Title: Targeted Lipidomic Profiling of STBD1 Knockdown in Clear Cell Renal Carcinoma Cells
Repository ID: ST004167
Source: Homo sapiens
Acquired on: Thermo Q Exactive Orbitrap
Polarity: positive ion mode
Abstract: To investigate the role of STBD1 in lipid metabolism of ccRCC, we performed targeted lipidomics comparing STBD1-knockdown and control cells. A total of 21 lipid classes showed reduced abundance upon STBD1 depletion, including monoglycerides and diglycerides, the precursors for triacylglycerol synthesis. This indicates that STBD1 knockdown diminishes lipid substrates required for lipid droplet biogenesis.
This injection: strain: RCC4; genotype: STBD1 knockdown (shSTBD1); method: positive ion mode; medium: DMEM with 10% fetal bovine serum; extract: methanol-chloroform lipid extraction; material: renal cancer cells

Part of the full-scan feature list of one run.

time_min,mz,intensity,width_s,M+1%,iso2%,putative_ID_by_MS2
0.75,258.1099,1.0e7,7,-,-,
0.75,365.1052,3.7e6,5,-,-,
0.77,210.1334,7.4e6,5,-,-,
0.77,204.1230,2.1e6,5,-,-,C9H18NO4+
0.77,232.1541,7.3e5,5,-,-,
0.80,280.0919,1.0e7,4,-,-,C8H20NO6P [M+Na]+
0.80,210.0500,3.1e6,4,-,-,
0.80,232.1154,2.6e6,4,-,-,
0.80,352.2317,9.9e5,6,-,-,
0.80,226.0447,7.9e5,6,-,-,
0.82,321.1307,2.5e6,6,-,-,
0.82,245.1357,2.2e6,6,-,-,
0.82,328.2455,1.7e6,4,-,-,
0.82,212.1180,1.2e6,7,-,-,
0.82,201.1096,1.1e6,9,-,-,
0.82,350.2899,8.9e5,6,-,-,
0.82,226.9513,8.9e5,6,-,-,
0.85,218.2113,4.2e7,7,-,-,C12H28NO2+
0.85,262.2374,2.4e7,6,-,-,
0.85,306.2636,6.6e6,6,-,-,
0.85,296.0659,3.1e6,6,-,-,C8H20NO6P [M+K]+
0.85,337.1044,3.1e6,6,-,-,
0.85,259.1514,2.6e6,6,-,-,
0.87,334.2949,3.5e6,7,-,-,
0.89,246.2426,5.4e7,8,14,-,C14H32NO2+
0.89,290.2687,1.5e7,8,15,-,
0.92,453.1346,3.4e6,10,-,-,
0.94,453.1673,4.5e8,11,28,6,
0.94,867.3715,2.7e7,8,51,18,
0.94,477.3799,1.4e7,8,42,-,
0.94,381.8320,7.0e6,8,-,-,
0.94,463.3642,3.8e6,8,-,-,
0.94,454.3115,2.5e6,8,-,-,
0.94,546.3054,1.9e6,5,-,-,
0.96,432.2380,2.3e8,9,25,5,
0.96,281.1381,6.0e7,11,16,-,C15H21O5+
0.96,516.3320,3.1e7,12,-,-,
0.96,846.4420,2.7e7,8,49,-,
0.96,376.2591,7.3e6,8,-,-,
0.96,460.2525,4.4e6,14,-,-,
0.96,393.2858,4.3e6,8,-,-,
0.96,381.0586,1.9e6,8,-,-,
0.98,415.2113,1.6e9,12,28,4,
0.98,502.3162,5.5e7,12,31,10,
0.98,397.2008,2.5e7,9,25,-,C24H29O5+
0.98,295.1175,2.4e7,9,20,-,C15H19O6+
0.98,488.3007,1.7e7,13,30,-,C28H42NO6+
0.98,414.2118,6.6e6,11,-,-,
0.98,458.2537,5.1e6,9,-,-,
0.98,277.1069,3.1e6,9,-,-,C15H17O5+
0.98,399.1720,2.9e6,8,-,-,
0.98,473.2648,2.5e6,16,-,-,
1.00,447.2570,5.1e6,14,-,-,
1.00,279.1225,3.7e6,8,-,-,C15H19O5+
1.00,432.2536,2.2e6,9,-,-,
1.02,703.2143,1.5e6,8,-,-,
1.03,274.2738,3.2e8,9,17,2,
1.03,318.3001,1.1e8,9,19,3,
1.03,437.1933,3.2e7,11,30,7,
1.03,362.3262,2.6e7,9,24,-,
1.03,517.3353,1.0e7,12,21,-,
1.03,851.3975,6.3e6,9,54,-,
1.03,406.3524,5.7e6,9,-,-,
1.03,701.0115,4.8e6,6,-,-,
1.03,848.4483,4.1e6,8,-,-,
1.05,446.2536,1.5e7,14,-,-,C25H36NO6+
1.05,644.4520,8.4e6,7,36,-,
1.05,340.2823,2.1e6,8,-,-,
1.06,460.2690,3.7e7,14,28,5,C26H38NO6+
1.07,474.2850,2.4e7,16,30,7,C27H40NO6+
1.07,459.2486,1.3e7,16,-,-,
1.09,230.2476,1.3e7,7,15,-,
1.09,429.2273,2.6e6,7,-,-,C25H33O6+
1.09,256.1468,1.3e6,5,-,-,
1.11,290.2687,1.1e7,8,21,-,
1.11,493.3750,8.2e5,4,-,-,
1.13,214.2527,2.0e6,8,-,-,
1.13,200.2371,1.3e6,7,-,-,
1.13,286.3100,1.0e6,9,-,-,
1.16,304.2996,4.4e6,10,25,-,
1.18,272.2581,5.0e6,7,16,-,
1.18,256.2632,4.0e6,7,15,-,
1.18,254.2476,1.2e6,6,-,-,C16H32NO+
1.23,390.3575,6.1e6,11,25,4,
1.23,434.3840,8.5e5,9,32,-,
1.25,346.3314,3.0e7,9,23,2,
1.28,302.3052,1.1e8,9,19,2,
1.28,412.3396,1.3e6,9,25,-,
1.31,368.3134,2.0e6,9,23,-,
1.33,258.2790,5.3e6,8,17,2,
1.38,318.3002,2.9e6,9,21,-,
1.38,242.2840,7.8e5,9,21,-,
1.44,332.3310,1.3e6,11,28,3,C23H42N [M]+
1.49,354.3366,1.7e6,11,23,3,
1.52,300.2897,1.2e6,8,19,2,
1.65,374.3627,1.0e7,11,24,3,
1.65,418.3889,2.2e6,10,28,5,
1.65,396.3447,1.1e6,10,25,-,
1.68,330.3364,3.7e7,10,22,3,
1.76,444.4046,1.4e6,11,25,5,
1.76,342.3728,1.4e6,11,23,3,
1.79,400.3783,6.7e6,11,25,4,
1.79,496.3397,2.5e6,9,25,6,LPC 16:0; C24H50NO7P [M+H]+
1.79,286.3102,2.1e6,11,19,2,
1.81,356.3520,2.4e7,11,24,3,
1.84,531.2741,8.6e6,11,36,8,
1.84,618.3792,1.9e6,11,33,8,
1.84,522.3556,1.7e6,16,26,7,LPC 18:1; C26H52NO7P [M+H]+
1.84,548.3008,1.4e6,11,36,8,
1.84,576.3329,9.4e5,11,42,10,
1.87,529.3994,3.6e7,9,29,5,
1.87,551.3813,7.0e6,9,27,6,
1.87,528.3934,2.4e6,11,-,-,
1.87,567.3553,1.4e6,9,28,8,
1.87,632.3947,1.3e6,11,44,12,
1.87,346.3315,1.1e6,11,24,-,
1.89,376.3185,7.9e5,11,24,-,
1.92,465.4529,1.2e6,14,31,5,
1.94,487.3525,2.7e6,11,26,5,C29H47N2O4+
1.94,374.3029,7.4e5,11,22,-,
1.94,352.3209,7.4e5,13,32,3,
1.97,659.2874,1.5e6,11,35,9,
1.97,682.3656,8.8e5,11,39,9,
2.02,637.3057,4.7e6,11,37,8,
2.02,654.3322,4.0e6,13,38,8,
2.05,738.4261,1.0e6,11,43,11,
2.33,402.3944,2.1e6,10,27,4,
2.38,358.3680,8.2e6,10,25,3,C22H48NO2+
2.51,524.3719,1.7e6,12,30,5,LPC 18:0; C26H54NO7P [M+H]+
2.57,376.3189,8.5e5,12,25,3,C22H43NNaO2+
2.71,270.3156,1.0e6,12,20,2,C18H40N+
2.87,408.3087,2.8e6,11,25,3,
2.87,228.1959,1.6e6,11,14,1,C13H26NO2+
2.90,250.1778,9.7e5,11,13,-,
2.93,424.2826,9.1e5,11,24,7,
3.15,228.1958,9.2e5,11,15,-,C13H26NO2+
3.15,408.3086,8.4e5,11,24,4,
3.20,413.3238,1.9e6,10,23,3,
4.07,558.4376,7.5e5,15,41,9,
4.18,485.5044,8.2e5,13,33,6,
4.23,716.4012,1.7e6,13,51,18,
4.34,413.2663,5.0e6,13,27,4,
4.34,391.2842,8.4e5,11,26,4,
4.45,456.4415,2.6e6,11,33,5,
4.74,708.4153,1.8e6,13,43,11,
4.77,722.4310,4.5e6,13,46,10,
4.77,638.3372,2.9e6,13,37,10,
4.77,659.2664,1.1e6,15,37,10,
4.77,666.3709,1.0e6,13,36,10,
4.80,621.3107,7.0e6,13,37,8,C33H51O7P2+
4.80,643.2925,4.4e6,13,36,8,
4.80,665.3480,7.6e5,13,-,-,
4.96,473.3185,2.0e6,12,31,5,
4.96,574.4391,9.8e5,12,38,8,
5.55,338.3416,1.0e7,6,24,3,C22H44NO+
5.55,675.6764,1.4e6,6,50,12,
5.66,513.5360,7.5e5,8,34,7,
5.88,484.4729,3.3e6,8,33,5,
6.04,670.4682,8.0e5,8,44,10,
6.07,484.4728,2.4e6,8,33,6,
6.48,675.4228,8.3e5,8,34,12,
6.51,670.4678,1.9e7,8,45,12,C40H64NO7+
6.51,653.4413,1.0e7,8,43,11,
6.51,740.5460,5.0e6,8,51,17,
6.51,754.5616,4.5e6,8,49,13,
6.51,726.5302,1.8e6,8,51,14,
6.51,711.4944,1.6e6,10,13,-,
6.51,698.5022,1.5e6,8,63,18,
6.51,712.5176,1.5e6,6,41,12,
6.51,697.4786,1.4e6,10,-,-,
6.51,684.4833,7.8e5,6,38,-,
6.56,475.2973,1.1e6,8,29,-,
6.56,339.2893,7.3e5,13,25,-,C21H39O3+
6.56,1356.8023,7.1e5,8,72,35,C65H118N3O26+
6.83,675.5443,1.2e6,11,43,10,C37H75N2O6P [M+H]+
6.94,556.5305,2.7e6,6,37,7,
7.00,678.5072,3.4e6,11,38,10,C36H72NO8P [M+H]+
7.00,445.1203,1.3e6,10,39,23,
7.02,462.1468,1.1e6,10,43,25,
7.05,701.5596,2.0e6,10,41,12,C39H77N2O6P [M+H]+
7.21,704.5224,2.8e6,14,41,10,C38H75NO8P+
7.21,625.5192,1.1e6,9,46,10,
7.24,512.5039,3.6e7,8,35,7,
7.24,534.4858,1.1e6,8,34,8,
7.26,694.5227,7.4e5,8,41,10,
7.48,689.5598,8.3e5,8,38,9,
7.64,780.5540,3.3e6,11,48,-,C44H78NO8P [M+H]+
7.72,698.4989,1.2e7,6,47,11,C42H68NO7+
7.72,681.4723,6.2e6,6,43,11,
7.72,768.5774,3.6e6,6,52,15,
7.72,782.5929,2.7e6,6,55,17,
7.72,739.5255,1.2e6,8,-,-,
7.72,754.5617,1.1e6,8,64,-,
7.72,726.5337,1.1e6,8,49,16,
7.72,725.5097,1.0e6,8,-,-,
7.72,740.5462,7.8e5,6,53,-,
7.80,339.2892,1.8e6,15,21,3,C21H39O3+
7.83,1046.6601,1.6e6,8,65,22,
7.83,1024.6782,1.3e6,7,60,22,
7.86,715.5822,1.5e6,6,45,11,
